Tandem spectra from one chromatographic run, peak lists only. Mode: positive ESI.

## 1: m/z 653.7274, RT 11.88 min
81.0393:39 117.0977:63 157.1289:40 175.1418:38 195.1188:39 226.9569:47 375.2401:40 388.2464:42 389.2506:54 409.2732:57 424.2745:38 438.2929:60 447.2920:53 460.3040:44 467.3121:100 496.3319:78 496.8381:49 497.3262:37 505.3336:57 511.3417:38 518.3421:45 525.3677:36 541.3506:35 547.3701:45 554.3702:80 569.3780:35 583.4000:59 584.3972:41 592.3785:40 607.4039:41 621.4039:37 634.4338:37 641.4338:43

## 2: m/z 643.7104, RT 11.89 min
99.0853:32 117.0980:41 133.0904:26 157.1277:35 175.1394:32 359.2192:27 363.2087:27 381.2424:28 389.2500:29 402.2591:47 409.2700:43 424.2713:50 431.2796:33 438.2909:36 453.2951:32 461.2926:28 467.3157:40 489.3242:40 496.3323:33 497.3224:34 497.8176:38 511.3364:35 518.3448:39 521.3344:31 525.3549:31 525.8564:33 526.3368:33 540.3600:37 562.3756:35 569.3758:31 584.3934:26 591.4025:31 607.4058:29 640.4128:100 640.9124:88 641.4269:53

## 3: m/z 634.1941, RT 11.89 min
90.9824:28 158.9695:79 175.1370:26 226.9568:100 359.2298:36 373.2469:34 380.2482:24 388.2442:29 395.2609:27 402.2693:23 417.2688:21 431.2621:25 438.7930:21 449.2756:19 453.3079:23 475.8163:45 489.3286:24 489.8351:28 490.3130:22 511.3387:21 518.3392:19 521.3379:22 525.3541:26 526.3523:25 562.8732:23 569.3808:26 569.8776:20 630.6794:22 630.9225:22 631.4026:63 632.4234:33

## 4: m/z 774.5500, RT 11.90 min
81.0370:15 99.0877:23 117.0966:32 157.1262:24 175.1375:18 366.2350:22 380.2468:25 389.2556:28 395.2525:28 409.2684:40 419.2655:22 424.2748:23 424.7826:18 438.2895:23 447.2957:16 453.2988:24 467.3103:20 482.3219:42 496.3355:29 496.8361:21 511.3441:20 525.3569:22 540.3588:26 540.8599:17 569.3766:16 569.8944:15 598.4120:16 651.4308:15 679.4604:29 709.4667:19 725.5007:64 725.8321:100 726.1677:53 726.5070:34 737.5036:25 767.5130:26

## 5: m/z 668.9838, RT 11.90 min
117.0975:4 158.9689:5 175.1387:5 226.9557:13 380.2451:7 402.2609:6 409.2722:10 411.2575:5 417.2662:5 438.2972:7 438.7898:5 447.2970:5 467.3103:5 475.3072:8 496.3329:7 496.8415:7 505.3345:6 525.3464:4 525.8497:5 527.3384:5 540.3536:6 554.3752:10 563.3795:4 583.3879:7 621.4175:5 655.9401:5 656.1890:8 666.7762:5 666.8505:5 666.9479:83 667.0815:4 667.2007:100 667.4512:77

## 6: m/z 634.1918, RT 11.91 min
90.9825:23 108.0927:14 115.0782:14 158.9680:57 177.1173:16 216.9271:14 226.9552:100 364.2408:16 395.2562:18 409.2735:16 417.2614:16 431.2831:19 438.2962:19 449.2789:14 461.2933:21 467.3076:20 482.3194:30 489.3275:15 504.3241:18 505.3412:15 511.8442:17 518.3379:19 518.8470:18 519.3409:20 525.3547:36 533.3466:17 547.3630:14 554.3700:22 613.9067:14 631.4018:53 632.4575:18

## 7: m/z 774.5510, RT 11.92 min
99.0853:30 117.0958:54 157.1274:31 175.1357:43 226.9549:23 233.1804:26 361.2235:22 366.2343:24 366.7318:21 371.2441:22 380.2475:32 389.2554:34 424.2740:37 438.2898:37 447.2954:34 453.2948:44 453.7938:23 467.3161:36 477.3047:24 482.3215:44 489.3243:23 496.3344:35 505.3390:25 511.3402:39 554.3684:23 563.3799:26 569.3801:29 621.4181:33 651.4317:22 709.4711:25 725.4984:100 725.8339:97 726.1685:66 726.4966:29 737.5007:33 767.5221:22

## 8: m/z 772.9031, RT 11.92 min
99.0855:29 115.0792:38 117.0966:90 157.1274:45 186.1290:48 226.9544:51 233.1801:31 361.2234:44 395.7562:29 409.2743:38 419.2631:39 424.2762:66 438.2917:51 447.2947:53 453.2943:44 460.3023:35 467.3112:48 477.3035:33 482.3153:40 496.3341:39 505.3344:36 511.3358:48 525.3557:30 540.3613:51 593.3826:32 598.4000:43 621.4198:32 652.4327:30 679.4610:52 709.4742:43 725.4943:87 725.8373:100 726.1671:76 726.4951:30 737.4993:36 767.5163:33

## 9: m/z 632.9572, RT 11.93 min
90.9831:19 157.1246:18 158.9691:74 226.9558:100 380.2475:20 388.7472:23 405.2452:18 409.2696:22 417.2662:38 424.2817:29 431.2844:20 438.7943:30 463.2988:22 467.3152:20 475.3077:21 482.3185:22 497.3302:20 511.3392:25 518.3404:22 525.3571:23 533.3494:19 547.3638:26 562.3690:23 562.8804:26 563.3825:27 569.3854:22 569.8698:19 585.3922:19 591.4066:19 598.3827:21 630.6696:28 631.4028:60

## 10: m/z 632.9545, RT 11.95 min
117.0949:50 158.9725:100 226.9560:83 345.2061:29 402.2589:37 405.2467:34 416.2607:30 417.2697:29 431.2746:35 438.2939:51 446.2803:30 447.2994:36 453.2965:39 460.2985:30 467.3022:29 468.3120:28 489.3214:31 496.3308:47 511.3426:37 519.3438:43 525.3572:31 526.3279:30 540.3567:28 548.3555:29 561.3530:33 583.3934:33 621.4227:46 629.9235:40 631.4094:94

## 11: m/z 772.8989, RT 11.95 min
99.0866:30 115.0800:42 117.0949:55 157.1106:28 157.1266:51 175.1346:49 186.1295:32 226.9567:32 233.1806:29 380.2462:31 409.2668:34 419.2667:42 438.2894:46 447.2971:46 453.2933:31 460.2999:29 467.3090:40 482.3189:34 482.8193:31 505.3359:59 511.3365:39 511.8419:30 525.3544:28 540.3571:32 554.8727:34 563.3820:40 564.3795:27 569.3816:41 593.3937:40 679.4547:37 709.4703:48 725.4935:62 725.8373:100 726.1681:31 737.5088:27 767.5212:36

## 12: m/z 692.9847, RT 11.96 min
87.0489:84 151.0903:66 175.1386:70 197.1188:51 215.1498:53 226.9566:86 233.1796:71 360.2236:67 366.2385:72 380.2441:53 388.2387:66 410.2665:61 417.2679:55 419.2660:51 424.2751:63 438.2869:60 439.2795:58 446.2801:60 467.3111:67 476.3087:56 490.3143:50 497.3224:55 526.3497:59 533.3568:53 540.3605:68 548.3516:77 583.3967:62 584.3817:62 599.4001:56 606.3962:100 613.4160:80 621.4054:64 642.4227:57 679.4595:57 679.9398:51 689.4550:59

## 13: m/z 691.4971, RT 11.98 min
117.0959:95 133.0917:48 157.1261:55 175.1362:67 366.2341:52 417.2661:48 438.2888:48 439.2759:51 446.2856:46 447.2926:47 449.2719:44 453.2961:62 468.3008:57 475.3134:48 483.3060:70 489.3191:45 490.3135:50 497.3354:62 504.3293:51 526.3466:61 533.3557:95 540.3578:53 548.3500:72 555.3691:54 592.3771:44 612.4189:51 620.4185:49 621.4274:44 688.4572:45 688.9579:48 689.4532:100

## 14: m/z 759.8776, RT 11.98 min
99.0854:48 115.0802:39 117.0961:52 175.1395:34 186.1302:32 226.9558:60 375.2391:45 380.2516:52 389.2542:68 402.2650:46 402.7643:36 409.2671:48 431.2844:48 433.2762:39 438.2885:54 447.2980:100 460.3047:71 460.8066:37 467.3123:73 489.3209:68 491.3289:39 496.3319:51 505.3390:52 518.3420:51 518.8497:39 525.3536:48 547.3675:45 554.3774:45 563.3763:36 679.4619:45 723.4942:43 737.5045:59 739.5103:35 740.5038:65 756.5037:34 757.5027:37

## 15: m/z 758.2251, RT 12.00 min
99.0859:55 117.0962:96 157.1269:52 175.1362:86 186.1281:57 226.9560:56 375.2403:86 389.2571:90 402.2628:62 409.2728:89 431.2827:54 431.7861:45 433.2781:83 438.2934:64 438.7959:45 447.2991:56 460.3036:100 460.8136:61 467.3152:51 489.3234:79 491.3187:64 505.3399:52 518.3438:89 518.8471:74 525.3594:50 549.3648:47 563.3776:61 576.8882:49 607.4075:62 621.4212:47 665.4473:56 679.4682:50 723.4803:59 737.5042:72 755.1863:46 756.4965:76

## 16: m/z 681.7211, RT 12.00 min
117.0974:68 151.0917:49 226.9593:56 377.2220:66 381.2417:48 417.2669:61 419.2642:72 432.2910:50 439.2743:55 475.3082:66 475.8067:56 482.3160:58 496.3272:54 497.3212:88 511.3379:79 512.3315:48 519.3299:47 526.3415:98 533.3558:60 540.3570:51 540.8666:48 541.3476:73 562.3656:80 569.3806:56 577.3784:65 635.4210:52 667.4313:56 678.2087:84 678.4442:88 678.7065:47 678.9638:47 679.4673:100

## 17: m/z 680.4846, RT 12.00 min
87.0501:20 99.0868:20 117.0970:26 133.0881:23 175.1381:30 226.9584:19 395.2631:19 403.2535:26 403.7501:20 417.2662:34 424.2695:27 435.9536:19 439.2792:20 446.2875:28 453.2936:22 467.3107:27 475.3072:23 490.3159:24 490.8153:21 504.3305:29 511.3415:26 526.3445:25 562.3752:20 599.3928:20 613.3987:23 614.9058:21 628.4304:20 637.4206:22 660.1897:21 664.4538:25 667.4388:23 677.4113:100 677.9502:33 678.4202:53 678.7130:24

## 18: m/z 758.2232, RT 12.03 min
99.0857:47 117.0962:89 157.1276:76 175.1366:74 179.1226:42 233.1784:49 380.2488:73 389.2534:52 402.7642:43 409.2732:100 431.2870:87 433.2779:66 438.2897:56 447.2920:86 460.3054:98 460.8086:57 467.3115:74 489.3261:76 496.3282:79 496.8309:48 505.3369:59 518.3492:73 518.8517:46 525.3539:54 525.8585:54 549.3684:51 554.3735:42 563.3716:43 576.3832:57 605.4047:41 607.4062:48 621.4212:75 665.4496:60 679.4608:72 723.4876:46 756.5059:56

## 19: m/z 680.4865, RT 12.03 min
87.0508:29 99.0847:33 133.0936:45 175.1382:42 226.9551:36 374.2319:36 377.2119:36 381.2430:51 396.2418:32 417.2748:45 424.2747:35 432.2704:43 454.2957:37 463.2924:31 467.3092:47 468.3008:36 475.3074:54 475.8107:34 490.3091:41 504.3333:42 526.3344:34 533.3462:29 555.3639:29 562.3729:46 569.3742:40 577.3752:33 609.3827:32 613.4111:34 677.4178:100 678.4429:62

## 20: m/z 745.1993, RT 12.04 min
117.0960:60 157.1251:27 175.1376:51 186.1287:37 233.1788:51 331.2127:28 351.2304:33 371.2428:23 380.2509:61 380.7538:32 389.2513:42 409.2691:67 438.2924:67 438.7932:34 447.2960:76 467.3113:90 467.8148:60 496.3361:75 496.8348:44 505.3397:46 525.3476:45 525.8550:32 554.3730:43 554.8766:26 563.3772:48 583.3954:46 612.4161:37 612.9188:31 621.4198:71 679.4598:72 703.7200:32 725.5019:80 725.8355:100 726.1707:84 737.5052:73 738.5085:28

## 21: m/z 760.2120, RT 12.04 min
99.0861:47 117.0948:91 157.1261:43 175.1373:71 313.2012:44 351.2278:44 373.2354:55 373.7440:41 380.2483:64 389.2538:49 402.2606:72 409.2726:76 409.7688:51 431.2820:73 433.2795:57 438.2924:76 438.7935:51 447.2949:59 460.3060:100 460.8081:50 467.3116:90 489.3259:90 489.8247:55 491.3238:51 496.3371:60 505.3360:43 518.3451:90 525.3522:55 547.3607:42 554.3730:51 563.3761:41 576.8883:39 607.4022:54 621.4183:80 723.4921:68 737.5024:54

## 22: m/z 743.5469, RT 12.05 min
117.0957:68 157.1106:32 157.1248:35 175.1359:50 186.1262:37 215.1503:24 233.1797:30 380.2505:51 389.2529:69 409.2698:71 409.7701:42 438.2928:75 438.7884:27 447.2970:72 448.2979:27 467.3127:100 467.8096:27 496.3327:69 496.8333:43 505.3333:60 525.3524:75 554.3727:46 554.8748:27 563.3767:49 583.3943:40 621.4180:60 679.4656:50 680.4636:39 725.4971:35 725.8307:50 737.4986:66 738.5099:24 740.1854:25 740.2377:45 740.5040:80 740.8461:41

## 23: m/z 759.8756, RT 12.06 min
117.0954:69 157.1262:44 175.1374:53 179.1207:39 373.2451:38 375.2336:43 380.2499:53 389.2530:43 402.2601:53 409.2688:75 431.2792:69 431.7873:40 438.2937:52 447.2939:45 460.2999:57 460.8050:45 467.3124:100 489.3230:65 489.8219:37 496.3326:53 505.3370:49 518.3478:60 518.8470:42 525.3545:51 525.8531:40 547.3616:43 549.3613:38 554.3733:43 563.3779:36 576.3871:40 607.3998:40 621.4207:46 665.4442:37 679.4675:42 723.4888:50 737.5060:63

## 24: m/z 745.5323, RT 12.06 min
117.0962:45 157.1076:35 157.1277:26 175.1374:35 186.1292:33 215.1490:24 244.1679:24 342.2234:26 371.2438:25 380.2458:43 389.2524:58 409.2705:74 409.7711:28 438.2908:100 438.7944:42 447.2949:49 467.3132:70 467.8121:54 468.3131:25 496.3329:92 496.8315:38 505.3383:45 525.3535:65 525.8599:47 554.3715:45 554.8760:29 563.3806:39 583.3941:31 612.9120:24 621.4242:61 679.4600:47 680.4648:39 725.4977:35 725.8384:47 726.1766:25 737.4998:81

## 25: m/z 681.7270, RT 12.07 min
117.0962:50 157.1272:55 175.1354:47 177.1123:41 226.9545:57 233.1760:45 352.2266:44 366.2350:62 377.2135:41 405.2508:43 417.2685:100 439.2806:69 453.2949:52 475.3080:45 482.3181:44 490.3176:56 497.3298:44 504.3361:58 511.8440:59 519.3356:47 526.3414:48 533.3476:50 541.3446:44 548.3567:50 598.3976:46 605.3970:47 606.4066:61 627.4250:44 664.4551:60 678.4564:50 679.4543:61

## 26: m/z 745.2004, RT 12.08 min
99.0854:38 117.0952:62 157.1263:33 175.1371:42 186.1274:49 233.1766:32 273.1892:26 313.2021:26 351.2268:29 371.2428:33 380.2481:59 389.2526:75 409.2695:85 409.7708:42 438.2873:97 438.7922:41 447.2924:100 467.3092:99 467.8151:80 496.3324:84 496.8343:57 505.3346:63 525.3523:76 525.8579:39 554.3712:48 554.8712:36 563.3724:42 583.3905:37 612.4109:28 621.4162:64 622.4246:26 679.4602:79 680.4672:38 725.4987:37 737.4993:71 738.5023:34

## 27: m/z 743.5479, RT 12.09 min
99.0855:26 117.0960:48 157.1085:38 157.1258:34 175.1368:53 186.1294:42 215.1467:26 233.1773:27 313.2001:29 371.2444:33 380.2478:55 380.7522:29 389.2557:53 409.2718:75 409.7733:22 438.2935:92 438.7888:31 447.2940:66 467.3105:100 467.8126:52 496.3331:71 496.8339:32 505.3352:63 525.3510:46 525.8572:26 554.3735:49 554.8754:27 563.3757:45 583.3916:49 621.4181:68 679.4574:69 725.8302:24 737.5067:67 738.5074:31 740.2440:37 740.4987:46

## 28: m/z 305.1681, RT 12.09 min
91.0578:26 113.0650:28 212.2398:58 303.1431:100

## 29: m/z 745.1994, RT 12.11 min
87.0497:22 99.0863:25 117.0958:55 157.1075:21 157.1268:24 175.1362:37 186.1282:33 233.1789:27 331.2114:25 351.2279:30 371.2434:29 380.2496:60 389.2566:59 409.2700:66 409.7748:29 438.2910:100 438.7963:27 447.2940:65 467.3114:100 467.8159:42 496.3346:89 496.8356:44 505.3361:63 525.3561:42 525.8568:35 554.3751:43 554.8776:33 563.3764:49 583.4006:32 612.4152:29 621.4174:41 622.4236:30 679.4628:68 680.4663:24 737.5024:62 738.5096:34

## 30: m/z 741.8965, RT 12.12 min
99.0853:22 117.0955:54 175.1383:51 186.1281:35 215.1469:21 233.1775:32 313.2048:29 331.2133:24 371.2451:24 380.2493:57 380.7502:28 389.2536:72 409.2697:83 409.7709:32 438.2906:100 438.7934:39 447.2940:55 448.2993:21 467.3120:89 467.8130:42 496.3334:75 496.8345:35 505.3349:55 525.3544:61 525.8543:37 554.3745:50 554.8775:29 563.3807:45 583.3959:32 621.4191:50 679.4607:77 680.4635:25 737.5034:66 738.5093:29 739.9844:29 740.2433:29

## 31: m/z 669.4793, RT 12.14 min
87.0508:38 117.0960:51 158.9681:49 175.1386:57 177.1174:23 226.9571:100 361.2234:28 388.2478:27 410.2597:23 417.2668:31 419.2671:29 424.2743:36 424.7794:31 431.2805:31 438.2920:23 446.2855:31 446.7938:31 447.2940:28 453.2978:26 454.2910:32 468.3035:23 482.3204:25 489.3275:30 504.3326:56 505.3329:29 519.3376:25 521.3348:24 548.3650:27 554.3765:24 554.8729:29 569.3864:32 606.4045:29 656.4383:23 664.9453:23 667.4528:24 667.7104:28

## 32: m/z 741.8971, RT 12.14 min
87.0500:24 117.0958:54 157.1084:29 157.1272:29 175.1374:54 186.1290:38 233.1799:34 351.2284:24 371.2430:29 380.2476:73 380.7501:30 389.2527:71 409.2713:73 409.7740:37 438.2912:95 438.7919:53 447.2967:87 467.3121:100 467.8154:48 496.3323:77 496.8355:39 505.3382:68 525.3568:59 525.8583:29 554.3764:38 554.8737:24 563.3801:62 583.3936:35 612.4145:24 621.4221:73 679.4630:69 680.4645:25 737.5040:73 738.5092:27 739.9971:33 740.2426:38

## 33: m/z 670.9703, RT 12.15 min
87.0507:26 99.0847:39 117.0966:38 133.0917:27 175.1378:38 197.1200:26 226.9579:47 380.2471:28 388.2479:28 395.2595:37 417.2721:40 419.2656:32 424.2730:33 431.2861:39 439.2809:31 446.2976:28 447.2938:27 475.3075:38 477.3034:38 482.3156:29 490.3215:35 497.3250:39 504.3272:26 511.3341:30 519.3397:29 526.3429:31 533.3528:45 555.8661:26 562.3662:41 569.3856:27 577.3801:27 583.4001:30 592.3902:37 649.4228:27 667.4315:32 669.4394:100

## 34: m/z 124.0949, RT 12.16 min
62.9362:6 83.0668:32 106.0677:5 107.0674:8 121.0942:19 122.1012:37 124.0921:100

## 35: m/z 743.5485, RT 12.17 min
99.0846:25 117.0960:65 157.1083:22 175.1380:53 186.1287:39 215.1497:28 233.1781:42 244.1702:23 313.2039:30 351.2285:24 371.2445:28 380.2503:66 389.2521:49 409.2701:71 409.7736:26 438.2907:100 438.7936:34 447.2960:81 467.3112:81 467.8159:44 496.3333:72 496.8334:35 505.3378:65 525.3544:61 525.8546:29 554.3734:60 554.8753:26 563.3776:57 583.3976:40 621.4202:56 679.4588:73 680.4626:23 737.5023:80 738.5089:25 740.2473:36 740.5022:29

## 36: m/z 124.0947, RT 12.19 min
64.9326:4 79.0607:5 83.0666:30 105.0510:4 106.0724:4 107.0669:16 120.0860:5 121.0947:13 122.1012:20 124.0922:100

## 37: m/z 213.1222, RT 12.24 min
132.0747:21 146.0890:22 172.0944:54 173.0994:100 198.0955:27

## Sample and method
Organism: Mus musculus
MS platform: impact
Method: LC-MS C18 positive ESI, maXis Impact
Latitude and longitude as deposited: 32.84 N, 117.26 W
Health: healthy
Material: feces
Time: day 0 post-infection
Treatment: uninfected control
Extract: 50% methanol
Infection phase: pre
Keywords: Chagas, fecal, Trypanosoma cruzi
